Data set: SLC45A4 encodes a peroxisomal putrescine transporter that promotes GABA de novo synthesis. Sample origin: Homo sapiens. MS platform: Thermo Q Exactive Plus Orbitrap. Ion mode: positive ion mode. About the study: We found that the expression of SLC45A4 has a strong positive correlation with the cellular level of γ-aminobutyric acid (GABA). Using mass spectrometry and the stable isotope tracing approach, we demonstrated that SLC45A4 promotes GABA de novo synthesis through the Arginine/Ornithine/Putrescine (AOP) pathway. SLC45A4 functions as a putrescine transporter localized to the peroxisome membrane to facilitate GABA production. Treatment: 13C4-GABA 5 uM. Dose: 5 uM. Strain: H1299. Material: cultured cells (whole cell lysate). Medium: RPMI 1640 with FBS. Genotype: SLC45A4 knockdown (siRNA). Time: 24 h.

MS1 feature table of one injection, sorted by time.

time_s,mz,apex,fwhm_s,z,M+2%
409,307.005,1.1e5,6,-,-
409,339.074,6.8e4,6,-,-
409,237.018,6.5e4,6,-,-
409,445.039,6.3e4,5,-,-
409,505.059,6.3e4,5,-,-
409,239.992,5.3e4,5,-,-
409,401.048,4.4e4,4,-,-
409,224.054,4.4e4,2,-,-
410,443.059,1.5e5,5,-,-
410,232.999,1.1e5,10,-,-
410,220.046,8.9e4,5,-,-
410,558.951,6.2e4,5,-,-
410,321.985,5.4e4,4,-,-
410,224.001,5.4e4,12,-,-
410,266.173,5.2e4,8,-,-
410,503.080,4.9e4,4,-,-
410,233.997,3.6e4,3,-,-
410,138.044,2.6e5,7,-,-
410,361.056,2.2e5,6,-,-
410,247.140,1.8e5,9,-,-
410,263.146,6.8e4,5,-,-
410,453.073,5.8e4,8,-,-
410,315.002,5.7e4,8,-,-
410,378.026,4.9e4,5,-,-
410,535.076,4.2e4,6,-,-
410,210.164,4.2e4,3,-,-
410,216.116,2.6e5,8,-,-
410,133.074,2.3e5,8,-,-
410,295.085,1.8e5,5,-,-
410,397.104,1.1e5,8,-,-
410,165.138,9.7e4,16,-,-
410,231.254,9.2e4,20,-,-
410,577.086,6.8e4,5,-,-
410,419.025,5.7e4,9,-,-
410,301.022,5.2e4,7,-,-
410,402.994,4.5e4,8,-,-
410,611.135,3.3e4,4,-,-
411,413.081,2.3e5,8,-,-
411,495.084,2.1e5,8,-,-
411,145.097,6.8e4,46,-,-
411,591.020,5.8e4,5,-,-
411,200.050,5.7e4,7,-,-
411,371.071,5.4e4,9,-,-
411,213.109,4.4e4,11,-,-
411,519.045,4.3e4,5,-,-
411,479.106,5.6e4,8,-,-
411,330.072,4.8e4,9,-,-
411,133.069,2.6e5,15,-,-
411,181.981,1.3e5,28,-,-
411,259.070,8.8e4,12,-,-
411,292.007,5.8e4,14,-,-
411,271.151,4.5e4,4,-,-
411,360.323,4.2e4,4,-,-
412,146.165,2.3e5,22,-,-
412,175.119,9.6e4,13,-,-
412,114.066,6.1e4,21,-,-
412,112.112,5.5e4,50,-,-
412,238.993,3.5e4,3,-,-
412,126.022,1.1e5,20,-,-
412,257.099,7.6e4,21,-,-
412,189.073,7.2e4,18,-,-
412,320.990,5.2e4,12,-,-
412,327.851,4.6e4,5,-,-
412,296.023,1.2e5,11,-,-
412,309.096,9.4e4,8,-,-
412,233.037,8.6e4,12,-,-
412,357.050,8.0e4,9,-,-
412,201.047,6.6e4,9,-,-
412,224.018,6.4e4,11,-,-
412,249.075,6.2e4,9,-,-
412,214.020,4.5e4,3,-,-
412,234.995,4.1e4,7,-,-
413,290.102,2.2e5,8,-,-
413,204.226,1.0e5,22,-,-
413,205.068,6.3e4,12,-,-
413,155.118,3.7e4,3,-,-
413,112.023,3.3e4,4,-,-
413,147.113,4.6e4,15,-,-
413,186.024,3.3e4,4,-,-
413,134.117,1.3e5,273,-,-
413,255.019,7.9e4,16,-,-
413,255.047,7.6e4,12,-,-
413,529.133,7.6e4,7,-,-
413,282.053,7.6e4,11,-,-
413,91.059,5.5e4,10,-,-
413,156.102,3.4e4,2,-,-
413,177.067,8.9e4,11,-,-
413,265.177,8.2e4,21,-,-
413,203.995,7.1e4,28,-,-
413,213.013,4.8e4,5,-,-
414,218.094,2.3e5,16,-,-
414,252.044,6.0e4,11,-,-
414,215.077,4.7e4,8,-,-
414,330.968,3.9e4,2,-,-
414,240.999,2.1e5,31,-,-
414,315.101,1.7e5,11,1,-
414,193.045,1.6e5,14,-,-
414,419.274,1.6e5,10,-,-
414,211.018,1.0e5,11,-,-
414,333.197,5.0e4,12,-,-
